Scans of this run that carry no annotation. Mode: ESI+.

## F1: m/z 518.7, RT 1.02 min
{159.0, 11}|{162.7, 8}|{167.6, 5}|{189.8, 5}|{227.0, 25}|{227.0, 5}|{266.3, 6}|{270.3, 13}|{274.2, 9}|{334.9, 5}|{349.2, 6}|{362.9, 5}|{416.0, 5}|{454.8, 6}|{495.8, 6}|{515.4, 10}|{516.3, 7}|{516.5, 9}|{518.4, 7}|{518.4, 8}|{518.5, 100}|{518.7, 7}

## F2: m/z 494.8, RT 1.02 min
{146.1, 3}|{159.0, 8}|{170.1, 3}|{184.9, 2}|{193.0, 2}|{209.7, 2}|{227.0, 27}|{228.0, 3}|{242.2, 2}|{242.3, 3}|{270.3, 2}|{294.9, 4}|{295.2, 2}|{327.0, 3}|{342.0, 3}|{362.9, 6}|{392.9, 2}|{400.6, 2}|{492.6, 2}|{493.0, 2}|{494.4, 4}|{494.6, 100}

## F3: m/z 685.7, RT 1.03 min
{685.4, 100}

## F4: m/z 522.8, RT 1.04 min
{76.9, 5}|{85.3, 5}|{109.1, 5}|{130.1, 4}|{149.1, 4}|{161.1, 6}|{190.7, 4}|{230.9, 5}|{235.1, 6}|{249.9, 5}|{270.3, 16}|{288.9, 4}|{322.9, 4}|{327.2, 5}|{338.9, 4}|{388.8, 4}|{412.9, 4}|{442.3, 6}|{447.8, 5}|{520.5, 5}|{520.6, 8}|{522.6, 100}

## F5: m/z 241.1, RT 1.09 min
{47.5, 7}|{97.2, 7}|{116.6, 6}|{117.9, 5}|{142.0, 6}|{146.8, 6}|{163.0, 100}|{164.0, 8}|{164.4, 7}|{165.0, 11}|{167.0, 5}|{173.5, 6}|{174.0, 5}|{179.0, 6}|{181.0, 28}|{182.0, 6}|{183.0, 6}|{184.5, 7}|{196.9, 5}|{203.4, 7}|{219.0, 5}|{241.1, 6}

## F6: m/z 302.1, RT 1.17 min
{98.9, 7}|{117.9, 7}|{118.9, 6}|{121.6, 7}|{135.0, 11}|{136.9, 7}|{147.0, 8}|{151.0, 13}|{157.0, 7}|{158.3, 6}|{165.0, 11}|{172.9, 6}|{188.0, 6}|{198.9, 6}|{201.5, 8}|{219.9, 6}|{223.9, 100}|{224.9, 15}|{225.0, 14}|{227.0, 12}|{242.0, 6}|{244.0, 8}

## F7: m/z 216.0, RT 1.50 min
{90.5, 13}|{98.0, 36}|{99.5, 8}|{107.0, 38}|{107.5, 7}|{108.0, 13}|{108.5, 16}|{116.0, 46}|{125.0, 10}|{137.0, 94}|{137.5, 10}|{138.0, 30}|{138.5, 9}|{146.0, 100}|{146.5, 8}|{147.0, 19}|{147.5, 8}|{158.0, 6}|{159.0, 8}|{176.0, 23}|{176.5, 9}|{177.0, 16}

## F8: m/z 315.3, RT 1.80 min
{90.5, 11}|{132.9, 8}|{137.5, 9}|{163.0, 58}|{177.0, 16}|{180.0, 12}|{181.0, 44}|{195.9, 10}|{199.0, 8}|{212.9, 9}|{214.9, 12}|{237.0, 8}|{239.0, 12}|{241.0, 100}|{255.0, 10}|{255.0, 11}|{255.1, 9}|{256.0, 9}|{258.0, 10}|{286.4, 8}|{300.8, 9}|{315.2, 43}

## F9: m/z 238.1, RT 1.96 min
{76.7, 4}|{106.0, 4}|{134.9, 4}|{135.0, 4}|{135.0, 4}|{149.0, 5}|{159.0, 4}|{160.6, 5}|{162.9, 4}|{163.0, 100}|{177.0, 6}|{179.0, 4}|{181.0, 24}|{187.0, 4}|{195.0, 4}|{195.9, 6}|{195.9, 13}|{201.0, 4}|{213.9, 6}|{219.9, 4}|{231.0, 4}|{238.0, 7}

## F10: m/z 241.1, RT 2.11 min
{54.3, 5}|{92.9, 6}|{127.0, 6}|{128.1, 6}|{163.0, 100}|{164.0, 5}|{165.0, 9}|{167.0, 6}|{168.0, 6}|{168.5, 10}|{178.0, 6}|{181.0, 42}|{183.0, 6}|{190.0, 6}|{199.0, 8}|{206.9, 7}|{210.0, 6}|{216.0, 6}|{219.9, 8}|{232.9, 6}|{237.1, 6}|{237.9, 7}

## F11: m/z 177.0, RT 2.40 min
{90.5, 25}|{98.0, 41}|{98.5, 7}|{99.5, 9}|{100.0, 8}|{100.5, 7}|{101.0, 100}|{106.2, 7}|{107.0, 53}|{108.0, 9}|{108.5, 17}|{109.5, 11}|{109.9, 8}|{115.9, 7}|{116.0, 67}|{116.5, 7}|{117.0, 16}|{119.0, 7}|{125.0, 13}|{137.0, 47}|{146.0, 65}|{147.0, 8}

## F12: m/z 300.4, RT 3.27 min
{123.1, 3}|{126.1, 3}|{140.1, 7}|{140.2, 3}|{163.0, 6}|{163.1, 3}|{165.1, 3}|{171.1, 4}|{181.0, 3}|{208.1, 3}|{212.5, 3}|{215.9, 3}|{220.1, 3}|{220.9, 6}|{223.9, 10}|{239.3, 3}|{241.0, 4}|{261.1, 3}|{262.1, 3}|{298.1, 3}|{300.3, 100}|{300.8, 45}

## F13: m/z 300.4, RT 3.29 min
{135.1, 3}|{140.1, 6}|{141.1, 3}|{163.0, 6}|{181.0, 3}|{203.1, 3}|{208.1, 4}|{216.0, 3}|{220.9, 5}|{223.9, 5}|{225.2, 4}|{227.1, 4}|{230.4, 3}|{241.0, 8}|{251.6, 4}|{253.6, 3}|{260.6, 6}|{264.2, 7}|{277.0, 3}|{300.2, 4}|{300.3, 100}|{300.8, 51}

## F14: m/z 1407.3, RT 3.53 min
{144.1, 51}|{253.2, 46}|{563.2, 49}|{630.3, 39}|{636.3, 42}|{711.9, 40}|{712.4, 100}|{745.1, 45}|{938.7, 52}|{990.6, 48}|{1060.4, 43}|{1072.9, 48}|{1084.9, 50}|{1102.6, 42}|{1146.7, 39}|{1163.4, 46}|{1205.7, 65}|{1298.8, 43}|{1385.8, 38}|{1393.8, 39}|{1407.4, 48}

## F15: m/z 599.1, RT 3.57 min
{187.1, 8}|{215.1, 17}|{227.2, 9}|{243.2, 10}|{298.1, 7}|{300.2, 14}|{309.2, 8}|{329.2, 8}|{362.2, 21}|{374.2, 7}|{491.8, 9}|{496.3, 11}|{497.3, 7}|{542.3, 13}|{570.4, 7}|{585.9, 8}|{589.2, 8}|{589.9, 10}|{590.4, 21}|{590.9, 7}|{598.9, 79}|{599.4, 100}

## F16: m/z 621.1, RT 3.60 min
{270.1, 3}|{281.1, 3}|{291.1, 3}|{294.1, 3}|{349.2, 3}|{366.2, 3}|{373.8, 3}|{470.8, 3}|{547.3, 5}|{587.2, 3}|{603.8, 4}|{608.8, 5}|{609.8, 4}|{610.4, 4}|{617.8, 100}|{617.9, 3}|{618.3, 89}|{618.8, 42}|{619.0, 3}|{619.3, 9}|{620.8, 88}|{621.4, 50}

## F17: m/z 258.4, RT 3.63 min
{91.7, 7}|{101.0, 7}|{123.1, 7}|{135.0, 7}|{169.1, 7}|{175.1, 7}|{176.1, 7}|{178.9, 10}|{180.0, 21}|{180.1, 7}|{180.1, 20}|{181.9, 7}|{189.1, 9}|{204.1, 8}|{208.1, 8}|{210.4, 7}|{216.0, 8}|{218.1, 8}|{219.1, 7}|{224.9, 9}|{228.7, 7}|{258.3, 100}

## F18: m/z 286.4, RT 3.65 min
{50.4, 8}|{74.3, 7}|{107.1, 6}|{118.2, 7}|{131.1, 7}|{145.1, 6}|{155.1, 6}|{159.1, 8}|{187.1, 7}|{189.1, 6}|{189.7, 7}|{190.2, 8}|{191.6, 8}|{200.1, 7}|{207.1, 7}|{208.9, 7}|{220.9, 13}|{223.2, 6}|{227.2, 7}|{267.2, 11}|{284.3, 8}|{286.3, 100}

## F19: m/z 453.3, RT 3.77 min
{84.3, 6}|{149.5, 7}|{191.0, 5}|{200.9, 6}|{243.1, 6}|{257.2, 5}|{279.0, 5}|{289.2, 7}|{294.9, 5}|{297.9, 5}|{370.9, 6}|{375.1, 5}|{378.2, 5}|{405.7, 5}|{451.2, 5}|{451.3, 6}|{451.5, 7}|{453.2, 100}

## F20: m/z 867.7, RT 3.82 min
{196.1, 2}|{224.1, 3}|{266.0, 2}|{335.5, 2}|{342.4, 2}|{380.3, 2}|{437.2, 4}|{438.2, 4}|{453.1, 2}|{453.2, 100}|{453.3, 3}|{454.1, 4}|{454.2, 36}|{454.4, 2}|{455.2, 21}|{456.2, 3}|{471.8, 2}|{613.1, 2}|{677.8, 2}|{784.1, 2}|{794.0, 3}|{867.6, 2}

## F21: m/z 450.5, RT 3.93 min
{96.1, 8}|{149.1, 9}|{179.0, 9}|{200.9, 8}|{227.2, 10}|{262.9, 11}|{265.1, 11}|{305.2, 12}|{315.2, 12}|{316.3, 9}|{326.3, 10}|{329.2, 9}|{372.2, 8}|{373.2, 8}|{373.7, 13}|{404.2, 9}|{407.2, 10}|{421.3, 11}|{432.0, 12}|{450.2, 9}|{450.3, 100}|{450.5, 12}

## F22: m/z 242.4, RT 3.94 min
{60.7, 7}|{73.2, 7}|{93.9, 5}|{138.3, 7}|{145.4, 6}|{150.0, 6}|{153.2, 7}|{163.0, 23}|{164.0, 7}|{165.0, 7}|{167.0, 8}|{173.1, 5}|{173.8, 6}|{180.0, 8}|{181.0, 12}|{183.0, 6}|{211.1, 6}|{233.7, 7}|{242.2, 5}|{242.3, 100}

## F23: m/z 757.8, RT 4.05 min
{195.0, 5}|{226.9, 4}|{271.2, 4}|{277.2, 5}|{280.9, 4}|{288.9, 4}|{292.9, 4}|{308.9, 5}|{331.2, 4}|{341.2, 4}|{342.2, 5}|{353.1, 4}|{357.2, 4}|{370.3, 4}|{437.2, 6}|{643.3, 5}|{657.8, 4}|{685.8, 4}|{694.9, 5}|{738.8, 4}|{755.4, 4}|{757.5, 100}

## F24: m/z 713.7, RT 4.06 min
{137.0, 8}|{159.0, 6}|{214.1, 5}|{227.0, 5}|{281.9, 5}|{330.9, 5}|{362.9, 9}|{393.2, 6}|{395.2, 5}|{396.9, 6}|{437.2, 12}|{470.0, 5}|{486.4, 6}|{507.1, 5}|{575.1, 6}|{620.8, 6}|{622.9, 6}|{626.8, 6}|{640.3, 6}|{651.2, 6}|{654.8, 6}|{713.4, 100}

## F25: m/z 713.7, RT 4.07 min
{146.1, 1}|{156.9, 1}|{181.1, 1}|{226.9, 3}|{263.1, 1}|{279.2, 1}|{319.2, 1}|{330.3, 1}|{363.0, 2}|{417.3, 1}|{437.2, 2}|{438.8, 1}|{449.3, 1}|{452.2, 1}|{495.1, 1}|{542.2, 1}|{547.9, 1}|{611.7, 1}|{670.0, 1}|{710.5, 2}|{713.4, 100}|{713.7, 1}

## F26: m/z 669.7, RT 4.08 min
{135.0, 1}|{155.1, 1}|{156.1, 1}|{186.1, 2}|{219.0, 1}|{221.1, 1}|{226.9, 2}|{257.1, 1}|{281.2, 1}|{329.2, 1}|{372.9, 2}|{377.1, 2}|{403.3, 1}|{424.2, 1}|{466.2, 2}|{534.9, 2}|{602.9, 1}|{605.0, 1}|{608.2, 1}|{666.5, 1}|{669.4, 100}|{669.8, 3}

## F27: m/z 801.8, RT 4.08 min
{134.0, 7}|{226.9, 7}|{230.1, 6}|{239.2, 8}|{243.9, 8}|{284.3, 6}|{288.9, 7}|{308.9, 8}|{343.0, 10}|{347.0, 6}|{362.0, 6}|{371.2, 6}|{419.2, 7}|{421.2, 7}|{444.7, 6}|{510.1, 6}|{577.1, 6}|{654.8, 8}|{745.6, 7}|{799.5, 6}|{801.5, 100}|{801.7, 7}

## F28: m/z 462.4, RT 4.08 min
{91.0, 5}|{108.1, 5}|{150.4, 5}|{179.0, 5}|{215.9, 5}|{219.1, 5}|{281.1, 4}|{313.4, 4}|{391.4, 8}|{392.1, 5}|{392.4, 4}|{399.8, 5}|{407.0, 6}|{432.2, 5}|{440.2, 5}|{443.3, 5}|{459.4, 5}|{459.8, 4}|{460.2, 6}|{460.3, 6}|{462.2, 100}|{462.7, 4}

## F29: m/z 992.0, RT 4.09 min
{159.0, 6}|{226.9, 19}|{257.1, 9}|{275.2, 7}|{278.9, 9}|{411.1, 7}|{430.9, 8}|{532.2, 6}|{611.4, 8}|{691.1, 7}|{712.2, 7}|{780.7, 6}|{806.0, 8}|{886.8, 6}|{900.4, 6}|{923.8, 7}|{934.7, 6}|{948.7, 7}|{961.8, 8}|{988.5, 7}|{991.6, 100}|{992.1, 7}

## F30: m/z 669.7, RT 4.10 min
{155.1, 2}|{193.1, 1}|{199.1, 1}|{213.9, 1}|{225.0, 1}|{226.9, 1}|{228.1, 1}|{284.9, 1}|{288.9, 1}|{289.1, 1}|{347.2, 1}|{373.2, 1}|{398.9, 1}|{512.9, 1}|{530.9, 1}|{582.1, 1}|{607.0, 1}|{641.3, 1}|{655.4, 1}|{669.3, 1}|{669.4, 100}|{669.5, 1}

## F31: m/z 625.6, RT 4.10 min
{71.0, 1}|{112.1, 1}|{155.1, 1}|{186.1, 1}|{188.1, 1}|{200.9, 1}|{219.1, 1}|{273.1, 2}|{287.1, 1}|{288.1, 1}|{362.9, 1}|{387.2, 1}|{388.7, 1}|{395.9, 1}|{428.9, 2}|{432.0, 1}|{465.6, 2}|{550.8, 1}|{560.9, 1}|{623.4, 1}|{625.2, 1}|{625.4, 100}

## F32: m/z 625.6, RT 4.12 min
{140.1, 2}|{185.1, 2}|{199.1, 2}|{218.9, 2}|{228.0, 2}|{262.1, 2}|{274.1, 2}|{293.2, 2}|{303.1, 2}|{327.9, 2}|{355.2, 2}|{357.2, 2}|{374.3, 2}|{385.2, 2}|{422.9, 2}|{492.9, 2}|{513.3, 2}|{553.3, 2}|{569.3, 2}|{575.1, 2}|{625.3, 3}|{625.4, 100}

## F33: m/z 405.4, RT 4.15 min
{133.1, 3}|{141.1, 3}|{142.8, 3}|{260.1, 3}|{275.2, 3}|{280.6, 4}|{283.3, 2}|{293.1, 5}|{322.6, 3}|{325.9, 3}|{326.2, 4}|{335.1, 2}|{363.2, 3}|{385.2, 3}|{391.8, 2}|{403.2, 5}|{403.2, 3}|{403.4, 2}|{405.3, 100}

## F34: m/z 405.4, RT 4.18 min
{57.8, 8}|{139.0, 6}|{171.1, 6}|{191.2, 10}|{218.1, 6}|{226.9, 6}|{229.1, 6}|{231.1, 7}|{264.8, 7}|{283.3, 5}|{302.9, 5}|{343.2, 7}|{365.7, 5}|{386.3, 6}|{402.2, 7}|{403.2, 8}|{405.3, 100}|{405.3, 8}

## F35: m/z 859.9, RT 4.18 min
{120.2, 4}|{159.0, 3}|{175.1, 3}|{199.1, 3}|{227.0, 6}|{243.9, 3}|{339.2, 3}|{347.2, 3}|{354.2, 3}|{365.9, 3}|{410.8, 2}|{414.2, 3}|{460.9, 4}|{489.9, 3}|{507.3, 3}|{546.1, 3}|{547.5, 2}|{612.5, 3}|{723.0, 2}|{818.8, 2}|{838.6, 3}|{859.5, 100}

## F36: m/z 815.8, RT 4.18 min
{50.6, 2}|{155.1, 2}|{165.1, 2}|{257.0, 1}|{265.1, 1}|{339.2, 2}|{420.2, 1}|{427.9, 2}|{468.3, 2}|{507.2, 2}|{514.8, 2}|{559.5, 2}|{591.8, 2}|{609.0, 2}|{681.2, 2}|{690.4, 2}|{721.0, 2}|{742.8, 2}|{797.5, 2}|{812.3, 2}|{812.6, 2}|{815.5, 100}

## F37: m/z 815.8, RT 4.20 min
{218.9, 1}|{228.0, 1}|{287.0, 1}|{300.3, 1}|{319.2, 1}|{353.2, 1}|{424.9, 1}|{431.3, 1}|{437.1, 1}|{437.2, 1}|{441.2, 1}|{485.0, 1}|{522.3, 1}|{540.9, 1}|{560.9, 1}|{645.0, 1}|{670.0, 1}|{702.9, 1}|{771.8, 1}|{776.4, 1}|{813.4, 1}|{815.5, 100}

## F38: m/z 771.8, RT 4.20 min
{151.0, 1}|{159.0, 1}|{214.1, 1}|{226.8, 1}|{227.0, 2}|{244.1, 1}|{301.2, 1}|{377.1, 2}|{379.0, 2}|{419.2, 1}|{420.2, 1}|{430.9, 1}|{444.6, 1}|{498.9, 1}|{498.9, 1}|{509.9, 1}|{648.0, 1}|{686.4, 2}|{767.9, 1}|{768.5, 1}|{771.5, 100}|{771.8, 1}

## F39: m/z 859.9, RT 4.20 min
{159.0, 5}|{199.0, 4}|{201.0, 4}|{213.1, 4}|{226.9, 8}|{320.9, 6}|{326.9, 4}|{432.1, 5}|{438.0, 4}|{507.1, 5}|{568.1, 5}|{583.0, 5}|{583.9, 5}|{633.8, 5}|{637.1, 5}|{727.5, 4}|{769.1, 6}|{792.7, 5}|{807.9, 4}|{834.7, 4}|{857.5, 6}|{859.5, 100}

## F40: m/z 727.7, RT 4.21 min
{80.8, 1}|{159.0, 2}|{226.9, 1}|{235.1, 2}|{243.1, 1}|{273.1, 2}|{274.1, 2}|{371.2, 1}|{375.2, 2}|{396.5, 2}|{488.0, 2}|{572.9, 1}|{595.8, 1}|{628.9, 2}|{686.4, 1}|{694.4, 1}|{714.5, 2}|{725.5, 2}|{727.5, 100}|{727.6, 2}|{727.7, 2}|{728.1, 2}

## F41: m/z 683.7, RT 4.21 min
{80.0, 3}|{96.8, 3}|{159.0, 4}|{183.1, 3}|{206.1, 2}|{227.0, 2}|{245.1, 3}|{263.1, 2}|{350.9, 2}|{361.2, 2}|{362.3, 2}|{371.2, 3}|{392.9, 3}|{402.1, 3}|{409.1, 3}|{438.2, 2}|{505.8, 3}|{571.7, 3}|{607.1, 2}|{639.4, 2}|{683.4, 100}|{683.7, 3}

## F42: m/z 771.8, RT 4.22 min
{148.1, 1}|{226.9, 5}|{357.1, 2}|{362.9, 2}|{427.9, 1}|{430.9, 1}|{432.9, 1}|{441.2, 1}|{498.9, 2}|{508.3, 1}|{556.1, 1}|{586.0, 1}|{604.9, 1}|{633.7, 1}|{634.9, 1}|{659.3, 1}|{671.3, 1}|{687.8, 1}|{707.7, 1}|{753.1, 1}|{771.5, 100}|{771.7, 1}

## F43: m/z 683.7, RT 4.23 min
{96.1, 1}|{121.0, 1}|{198.1, 1}|{200.1, 1}|{290.1, 1}|{291.2, 1}|{316.2, 1}|{331.2, 1}|{339.2, 1}|{349.2, 1}|{357.2, 1}|{387.6, 1}|{495.2, 1}|{503.9, 1}|{568.9, 1}|{575.2, 1}|{589.0, 1}|{597.3, 3}|{617.9, 1}|{622.7, 1}|{680.4, 1}|{683.4, 100}

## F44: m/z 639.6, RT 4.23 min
{144.2, 3}|{188.1, 2}|{227.0, 2}|{227.1, 2}|{239.1, 2}|{263.1, 2}|{271.2, 2}|{301.2, 2}|{331.2, 2}|{357.1, 2}|{385.2, 3}|{420.2, 2}|{482.9, 2}|{514.0, 3}|{554.3, 3}|{565.3, 2}|{577.1, 2}|{595.3, 2}|{599.0, 2}|{636.5, 3}|{639.4, 100}|{639.5, 4}

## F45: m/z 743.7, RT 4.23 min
{177.1, 7}|{201.0, 8}|{217.0, 7}|{291.9, 8}|{353.9, 8}|{363.3, 7}|{371.2, 9}|{409.2, 8}|{415.0, 8}|{420.2, 9}|{533.7, 7}|{604.8, 7}|{633.4, 10}|{656.1, 8}|{671.4, 9}|{678.8, 7}|{684.3, 12}|{691.7, 8}|{741.4, 7}|{743.4, 100}|{743.5, 6}

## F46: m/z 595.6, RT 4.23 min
{165.1, 5}|{170.1, 5}|{202.1, 5}|{237.9, 4}|{246.1, 5}|{255.2, 4}|{258.1, 6}|{278.9, 4}|{301.2, 6}|{349.2, 5}|{372.2, 6}|{398.2, 5}|{415.8, 5}|{437.2, 6}|{449.4, 6}|{465.2, 4}|{469.2, 4}|{491.4, 5}|{530.1, 6}|{534.3, 6}|{593.4, 7}|{595.4, 100}

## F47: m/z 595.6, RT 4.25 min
{159.0, 2}|{170.1, 2}|{171.0, 2}|{171.1, 2}|{230.1, 1}|{246.1, 2}|{267.2, 2}|{304.2, 2}|{316.1, 2}|{392.8, 2}|{395.7, 2}|{414.7, 2}|{416.5, 2}|{421.2, 2}|{429.9, 2}|{439.5, 2}|{469.2, 2}|{479.2, 2}|{509.3, 4}|{591.2, 2}|{593.4, 2}|{595.4, 100}

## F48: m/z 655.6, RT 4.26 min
{231.1, 11}|{235.1, 8}|{243.1, 7}|{262.1, 8}|{311.9, 7}|{329.9, 7}|{363.9, 6}|{439.2, 8}|{439.8, 8}|{445.0, 10}|{502.9, 6}|{503.3, 7}|{565.4, 7}|{577.2, 6}|{579.1, 8}|{597.4, 7}|{618.0, 7}|{653.4, 12}|{653.9, 9}|{655.4, 100}|{655.8, 7}

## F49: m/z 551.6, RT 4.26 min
{156.1, 3}|{199.1, 5}|{200.1, 4}|{215.1, 3}|{228.1, 4}|{248.6, 3}|{277.2, 4}|{277.9, 4}|{286.3, 3}|{301.1, 3}|{326.2, 4}|{356.9, 3}|{387.2, 3}|{388.1, 3}|{426.2, 3}|{470.5, 4}|{477.0, 3}|{528.2, 5}|{548.4, 3}|{548.4, 4}|{549.4, 3}|{551.4, 100}

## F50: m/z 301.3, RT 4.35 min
{69.4, 8}|{121.0, 9}|{150.8, 9}|{167.9, 8}|{183.9, 8}|{207.1, 8}|{211.1, 8}|{223.1, 8}|{223.2, 8}|{223.9, 10}|{226.6, 9}|{227.2, 9}|{243.7, 9}|{245.4, 9}|{255.8, 8}|{260.6, 9}|{261.1, 9}|{261.6, 9}|{265.5, 9}|{285.2, 9}|{299.1, 9}|{301.1, 100}

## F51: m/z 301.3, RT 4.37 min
{84.1, 6}|{98.1, 6}|{110.4, 7}|{141.1, 9}|{155.3, 7}|{178.8, 6}|{185.0, 7}|{223.0, 7}|{240.6, 6}|{249.1, 6}|{250.6, 6}|{260.6, 7}|{267.2, 7}|{269.6, 6}|{270.6, 7}|{283.2, 6}|{285.4, 7}|{299.1, 7}|{299.2, 11}|{299.3, 6}|{301.1, 100}|{301.2, 9}

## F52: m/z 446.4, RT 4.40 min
{79.2, 4}|{115.1, 3}|{159.0, 4}|{195.1, 3}|{212.1, 3}|{247.1, 5}|{269.2, 3}|{305.3, 3}|{370.2, 4}|{372.1, 3}|{379.8, 4}|{383.2, 4}|{412.1, 3}|{428.2, 3}|{430.5, 4}|{431.2, 3}|{435.7, 4}|{444.2, 4}|{444.2, 3}|{444.6, 3}|{446.2, 100}|{446.8, 5}

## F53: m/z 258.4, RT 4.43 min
{110.1, 10}|{135.0, 8}|{155.1, 6}|{159.0, 6}|{177.0, 8}|{178.9, 6}|{182.9, 6}|{193.0, 10}|{195.1, 6}|{213.4, 6}|{215.1, 7}|{219.1, 6}|{240.1, 7}|{241.3, 7}|{256.3, 7}|{256.3, 9}|{258.3, 100}

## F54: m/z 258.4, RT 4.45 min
{74.8, 8}|{75.0, 8}|{91.2, 7}|{121.0, 7}|{126.1, 10}|{133.1, 8}|{141.0, 9}|{163.0, 9}|{176.6, 10}|{179.1, 7}|{197.0, 8}|{216.9, 7}|{223.1, 10}|{228.6, 7}|{236.1, 8}|{252.6, 9}|{256.3, 21}|{258.2, 10}|{258.3, 100}|{258.3, 7}

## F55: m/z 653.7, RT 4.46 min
{142.9, 5}|{161.0, 6}|{228.1, 6}|{229.0, 6}|{264.9, 6}|{264.9, 6}|{293.2, 6}|{318.1, 5}|{329.2, 5}|{336.9, 5}|{339.2, 5}|{362.9, 5}|{372.2, 5}|{376.3, 4}|{466.9, 4}|{516.3, 4}|{518.1, 6}|{623.1, 6}|{650.4, 9}|{651.5, 8}|{653.4, 100}|{653.9, 6}

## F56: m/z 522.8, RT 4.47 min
{170.1, 7}|{226.9, 8}|{242.3, 8}|{260.9, 8}|{270.3, 7}|{302.2, 11}|{313.2, 7}|{371.2, 8}|{412.9, 7}|{428.1, 8}|{433.2, 8}|{441.3, 7}|{448.2, 7}|{455.2, 9}|{506.3, 6}|{508.3, 8}|{509.9, 8}|{520.2, 16}|{520.6, 9}|{521.2, 12}|{522.6, 100}|{523.0, 6}

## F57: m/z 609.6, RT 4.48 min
{159.0, 12}|{226.9, 7}|{277.0, 9}|{336.9, 23}|{385.3, 10}|{444.1, 7}|{487.2, 6}|{506.2, 7}|{528.5, 4}|{548.7, 8}|{567.3, 7}|{570.5, 9}|{604.0, 7}|{605.4, 11}|{606.4, 10}|{607.4, 10}|{609.3, 11}|{609.4, 100}

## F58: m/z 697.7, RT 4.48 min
{158.9, 7}|{159.0, 8}|{220.9, 9}|{227.0, 21}|{288.9, 7}|{310.8, 7}|{318.2, 8}|{321.2, 8}|{357.1, 7}|{371.2, 14}|{424.9, 10}|{428.9, 8}|{435.1, 8}|{451.2, 8}|{456.9, 7}|{463.2, 8}|{493.2, 8}|{654.2, 7}|{688.9, 8}|{694.5, 7}|{697.4, 100}|{697.5, 7}

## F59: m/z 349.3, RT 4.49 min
{80.2, 3}|{118.8, 4}|{148.5, 4}|{153.0, 4}|{168.5, 4}|{214.9, 4}|{228.1, 4}|{249.1, 4}|{269.3, 4}|{270.3, 13}|{271.3, 4}|{272.3, 4}|{278.9, 4}|{285.1, 4}|{294.2, 4}|{303.2, 4}|{308.9, 4}|{315.2, 4}|{331.3, 5}|{347.1, 6}|{349.2, 100}|{349.3, 12}

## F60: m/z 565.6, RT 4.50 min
{81.8, 9}|{129.1, 7}|{156.1, 7}|{159.0, 7}|{171.0, 7}|{175.0, 7}|{180.7, 6}|{221.1, 8}|{227.0, 10}|{255.0, 6}|{351.2, 9}|{362.9, 14}|{365.1, 10}|{371.2, 7}|{384.2, 7}|{430.9, 13}|{449.1, 7}|{479.3, 7}|{510.3, 7}|{535.8, 7}|{562.4, 13}|{565.4, 100}

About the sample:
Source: Cyanobacteria
MS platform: maXis
Preparation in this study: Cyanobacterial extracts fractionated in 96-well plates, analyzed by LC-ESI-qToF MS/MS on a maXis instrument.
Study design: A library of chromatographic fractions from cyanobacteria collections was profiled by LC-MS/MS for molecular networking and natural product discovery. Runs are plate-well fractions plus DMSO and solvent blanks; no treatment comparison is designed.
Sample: method: LC-ESI-qToF MS/MS, maXis
Dataset: Cyanobacteria
MassIVE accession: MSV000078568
